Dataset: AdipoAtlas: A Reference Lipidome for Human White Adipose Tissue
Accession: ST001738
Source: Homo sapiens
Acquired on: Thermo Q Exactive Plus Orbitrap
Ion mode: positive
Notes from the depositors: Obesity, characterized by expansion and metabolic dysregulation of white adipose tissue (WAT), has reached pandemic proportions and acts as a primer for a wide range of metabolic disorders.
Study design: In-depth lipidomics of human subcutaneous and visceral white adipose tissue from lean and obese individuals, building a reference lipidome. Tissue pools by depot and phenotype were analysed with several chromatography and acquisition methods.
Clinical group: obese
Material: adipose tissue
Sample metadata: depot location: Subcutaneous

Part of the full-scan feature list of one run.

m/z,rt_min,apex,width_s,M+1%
301.285,9.15,8.1e5,7,20
200.997,9.20,2.6e6,10,-
628.885,9.20,1.4e6,18,42
183.062,9.20,4.3e5,17,-
211.013,9.22,7.4e5,6,-
574.307,9.23,5.4e5,12,-
159.031,9.25,3.3e5,52,-
211.013,9.25,7.3e5,5,-
158.973,9.27,7.2e5,12,-
165.051,9.29,2.1e6,3,-
286.201,9.29,6.2e5,7,19
167.049,9.29,3.8e5,20,8
572.365,9.30,2.3e5,33,-
490.286,9.33,2.4e6,7,20
650.898,9.33,1.2e6,49,-
211.013,9.38,7.2e5,4,-
158.973,9.39,7.8e5,6,-
439.609,9.41,2.8e5,13,-
200.997,9.48,2.6e6,12,-
165.051,9.48,2.3e6,10,-
180.979,9.48,1.0e6,133,6
606.872,9.48,4.9e5,24,45
673.412,9.48,4.1e5,49,-
606.370,9.53,7.7e5,25,-
158.973,9.54,7.2e5,9,-
260.186,9.57,4.1e5,7,14
211.013,9.58,7.3e5,14,-
158.013,9.59,1.6e6,11,-
594.378,9.60,2.6e5,34,-
650.396,9.62,1.9e6,49,25
211.013,9.64,7.8e5,3,6
616.892,9.66,2.0e5,15,-
200.997,9.67,2.5e6,34,-
210.059,9.67,8.1e5,22,-
167.049,9.67,3.6e5,25,-
223.097,9.67,2.9e5,25,-
165.051,9.71,2.2e6,23,-
672.409,9.71,1.4e6,49,-
241.204,9.76,6.0e5,10,37
454.284,9.76,4.2e5,36,12
534.313,9.76,1.4e6,6,24
618.334,9.77,3.8e5,13,37
454.619,9.78,2.4e5,43,42
211.013,9.81,8.0e5,4,-
257.220,9.83,2.3e5,5,16
156.079,9.83,2.6e5,5,-
255.227,9.86,1.7e6,6,11
628.383,9.86,8.2e5,25,27
210.059,9.86,8.2e5,12,-
214.096,9.87,2.2e5,6,-
628.885,9.89,5.2e5,27,-
223.097,9.89,2.6e5,3,-
211.013,9.89,7.7e5,3,-
246.170,9.89,5.3e5,8,-
167.049,9.89,2.9e5,4,-
159.031,9.91,3.4e5,7,-
672.911,9.95,1.0e6,48,-
223.097,9.95,2.8e5,6,-
214.095,9.96,4.8e5,31,-
616.391,9.96,2.2e5,35,-
211.013,9.98,8.5e5,5,5
210.059,10.00,8.2e5,12,-
211.013,10.01,8.6e5,3,5
167.049,10.01,3.4e5,9,-
158.013,10.02,1.6e6,36,-
165.051,10.03,2.1e6,9,-
171.149,10.03,4.5e5,3,-
158.154,10.05,6.4e5,92,-
160.023,10.08,2.6e5,155,-
167.049,10.09,3.1e5,3,-
469.628,10.10,1.9e5,18,-
158.973,10.12,7.9e5,18,-
468.960,10.14,5.3e5,40,-
211.013,10.15,8.1e5,4,-
159.031,10.16,3.5e5,16,-
469.294,10.17,3.7e5,38,-
211.013,10.18,8.2e5,4,-
238.943,10.19,2.0e5,57,-
578.339,10.20,8.4e5,7,25
165.051,10.21,2.2e6,17,-
171.149,10.22,5.4e5,13,-
340.197,10.24,2.3e5,7,-
211.013,10.25,8.2e5,4,-
638.404,10.25,2.6e5,32,-
235.173,10.26,1.0e6,6,-
662.360,10.26,2.3e5,16,40
200.997,10.28,2.5e6,14,-
232.155,10.28,3.3e5,7,14
223.097,10.29,2.8e5,37,-
395.297,10.29,2.1e5,6,43
650.396,10.30,8.3e5,23,65
233.915,10.33,5.6e5,116,-
183.062,10.34,4.1e5,75,-
171.149,10.36,5.4e5,34,-
165.051,10.37,2.4e6,14,-
200.997,10.38,2.5e6,23,-
694.422,10.38,1.0e6,47,75
210.059,10.38,7.8e5,14,-
194.118,10.39,3.3e5,7,-
158.973,10.40,7.2e5,9,-
